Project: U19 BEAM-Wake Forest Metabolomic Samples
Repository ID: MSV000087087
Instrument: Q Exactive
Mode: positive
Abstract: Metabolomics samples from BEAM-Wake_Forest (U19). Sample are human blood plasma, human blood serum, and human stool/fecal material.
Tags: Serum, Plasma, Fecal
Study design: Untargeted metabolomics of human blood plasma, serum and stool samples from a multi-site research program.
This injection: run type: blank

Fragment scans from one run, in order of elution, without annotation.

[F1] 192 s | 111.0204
[70.065:5]
[77.999:6]
[78.999:5]
[87.004:24]
[88.004:100]
[89.002:42]
[97.010:34]
[98.007:17]

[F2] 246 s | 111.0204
[78.999:5]
[87.004:10]
[88.004:100]
[89.002:45]
[97.010:30]
[98.007:13]

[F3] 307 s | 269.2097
[50.078:6]
[57.070:17]
[73.040:9]
[78.029:7]
[80.009:8]
[81.070:9]
[83.086:11]
[85.065:11]
[86.060:10]
[95.086:17]
[96.917:8]
[109.102:11]
[113.060:9]
[121.101:12]
[122.897:9]
[129.085:9]
[132.987:11]
[135.003:20]
[213.916:8]
[251.202:15]
[254.112:13]
[269.209:100]

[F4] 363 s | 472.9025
[64.978:100]
[90.977:11]
[91.889:8]
[200.953:86]
[336.927:5]
[466.964:4]

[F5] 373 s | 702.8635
[89.866:4]
[90.977:50]
[91.888:8]
[91.890:7]
[119.982:5]
[158.964:57]
[226.952:100]
[264.968:8]
[362.926:8]
[424.091:6]
[496.370:5]
[536.761:6]
[654.872:6]

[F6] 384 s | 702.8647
[90.977:54]
[158.964:53]
[226.952:100]
[309.117:4]
[362.928:11]
[412.859:5]
[469.192:4]
[570.652:5]

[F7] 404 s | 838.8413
[59.930:4]
[90.977:48]
[91.888:6]
[91.890:7]
[100.908:5]
[131.925:5]
[145.078:5]
[158.964:58]
[184.074:5]
[190.069:5]
[226.952:100]
[239.810:5]
[294.941:5]
[308.105:6]
[334.763:5]
[356.022:5]
[362.926:14]
[370.973:5]
[430.913:8]
[498.321:5]
[688.587:6]
[775.646:6]

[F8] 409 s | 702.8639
[90.977:60]
[158.964:63]
[226.952:100]
[227.956:5]
[294.940:5]
[362.927:12]

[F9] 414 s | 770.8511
[54.026:5]
[85.936:5]
[90.977:62]
[91.888:8]
[147.898:6]
[158.964:67]
[184.074:13]
[189.835:7]
[226.952:100]
[361.037:7]
[362.927:11]

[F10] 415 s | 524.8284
[69.914:4]
[89.060:7]
[184.889:100]
[185.890:11]
[252.876:70]
[253.877:11]
[320.863:34]
[420.869:6]
[504.166:6]

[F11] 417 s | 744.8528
[64.022:4]
[64.978:53]
[70.891:5]
[90.977:11]
[119.015:5]
[123.927:5]
[132.988:5]
[137.133:5]
[144.009:5]
[158.964:6]
[198.926:6]
[200.953:100]
[209.762:6]
[226.952:6]
[268.105:6]
[330.317:6]
[336.927:21]
[503.180:7]
[615.444:7]
[654.345:6]

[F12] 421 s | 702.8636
[90.977:48]
[158.964:57]
[226.952:100]
[362.927:14]

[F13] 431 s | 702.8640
[90.977:46]
[158.964:52]
[226.952:100]
[362.927:8]

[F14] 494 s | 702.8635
[90.977:52]
[158.964:59]
[226.952:100]
[362.926:11]

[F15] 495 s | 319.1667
[184.889:100]
[252.876:13]
[319.167:67]

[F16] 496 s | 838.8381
[90.977:48]
[158.964:55]
[226.952:100]
[362.926:13]
[430.914:7]

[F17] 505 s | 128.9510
[77.999:29]
[84.081:5]
[86.006:6]
[87.004:100]
[96.009:7]
[112.967:9]
[113.964:52]
